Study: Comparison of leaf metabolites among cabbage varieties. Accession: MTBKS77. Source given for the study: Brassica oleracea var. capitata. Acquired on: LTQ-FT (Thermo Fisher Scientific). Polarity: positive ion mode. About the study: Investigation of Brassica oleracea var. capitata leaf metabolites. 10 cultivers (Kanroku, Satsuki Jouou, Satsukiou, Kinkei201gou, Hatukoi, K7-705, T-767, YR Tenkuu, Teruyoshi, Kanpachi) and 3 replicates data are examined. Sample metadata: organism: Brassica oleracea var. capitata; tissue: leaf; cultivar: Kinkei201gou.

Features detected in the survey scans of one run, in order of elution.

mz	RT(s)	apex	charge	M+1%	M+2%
476.161	382	3.6e4	-	-	-
475.176	382	2.7e4	-	-	-
365.105	382	2.2e4	-	-	-
519.161	382	1.3e4	-	-	-
343.122	385	6.2e4	-	-	-
361.153	385	4.9e4	-	-	-
702.235	385	3.9e4	-	-	-
276.114	385	3.6e4	-	-	-
723.162	385	3.3e4	-	-	-
702.253	385	3.3e4	-	-	-
490.194	385	2.7e4	-	-	-
723.181	385	2.5e4	-	-	-
494.147	385	2.2e4	-	-	-
505.176	386	4.8e4	-	-	-
836.270	386	3.1e4	-	-	-
432.171	386	3.0e4	-	-	-
705.184	386	2.9e4	-	-	-
702.282	386	2.0e4	-	-	-
494.138	386	1.6e4	-	-	-
382.073	386	9.6e3	-	-	-
543.132	388	6.1e4	-	-	-
490.161	388	5.3e4	-	-	-
652.229	388	4.8e4	-	-	-
377.041	388	3.9e4	-	-	-
832.293	388	3.8e4	-	-	-
379.038	388	2.8e4	-	-	-
343.115	388	1.1e4	-	-	-
1386.498	389	4.1e4	-	-	-
523.186	389	1.7e4	-	-	-
360.146	391	6.2e4	-	-	-
489.192	391	5.7e4	1	34	-
381.070	391	5.1e4	-	-	-
504.200	391	4.3e4	-	-	-
707.221	391	3.5e4	-	-	-
161.092	391	2.1e4	-	-	-
965.330	393	3.3e4	-	-	-
246.061	393	2.5e4	-	-	-
266.232	393	2.4e4	-	-	-
360.157	393	1.8e4	-	-	-
411.124	395	2.3e4	-	-	-
475.177	395	2.2e4	-	-	-
242.087	397	4.9e4	-	-	-
365.105	397	2.0e4	-	-	-
441.100	397	1.5e4	-	-	-
1141.657	397	1.4e4	-	-	-
302.027	398	3.0e4	-	-	-
576.224	398	2.7e4	-	-	-
235.183	398	2.2e4	-	-	-
609.302	398	1.4e4	-	-	-
540.947	398	1.3e4	-	-	-
609.292	400	2.8e4	-	-	-
264.075	400	1.8e4	-	-	-
981.974	400	1.5e4	-	-	-
147.076	401	2.0e4	-	-	-
810.899	401	1.9e4	-	-	-
811.918	401	1.5e4	-	-	-
1118.722	403	4.3e4	1	68	-
242.083	403	2.2e4	-	-	-
810.874	403	2.0e4	2	51	-
610.260	403	1.7e4	-	-	-
265.014	403	1.4e4	-	-	-
376.090	403	1.2e4	-	-	-
571.234	404	5.9e4	-	-	-
325.113	404	5.4e4	-	-	-
1139.652	404	5.2e4	1	71	-
377.041	404	4.9e4	-	-	-
379.038	404	4.2e4	-	-	-
263.012	404	3.3e4	-	-	-
611.287	404	2.8e4	-	-	-
487.069	404	2.0e4	-	-	-
625.276	404	1.5e4	-	-	-
746.328	404	1.3e4	-	-	-
308.000	404	9.7e3	-	-	-
811.418	407	5.7e4	-	-	-
263.015	407	5.1e4	-	-	-
266.232	407	2.9e4	-	-	-
378.025	409	4.0e4	-	-	-
249.206	409	2.7e4	-	-	-
382.029	410	1.5e4	-	-	-
1101.624	412	1.5e4	-	-	-
731.108	414	4.4e4	-	-	-
1218.770	417	5.8e4	-	-	-
307.083	417	2.5e4	-	-	-
381.035	417	2.2e4	-	-	-
380.040	420	1.3e4	-	-	-
377.041	422	5.9e4	-	-	-
236.184	424	3.5e4	-	-	-
380.022	424	1.9e4	-	-	-
379.038	427	5.1e4	-	-	-
1140.653	429	3.1e4	-	-	-
381.079	429	2.0e4	-	-	-
811.401	429	1.5e4	-	-	-
377.034	429	1.4e4	-	-	-
263.016	431	1.2e4	-	-	-
1102.619	431	8.6e3	-	-	-
266.232	435	3.1e4	-	-	-
235.179	437	4.5e4	-	-	-
376.042	437	2.7e4	-	-	-
818.913	437	1.7e4	-	-	-
294.263	437	1.3e4	-	-	-
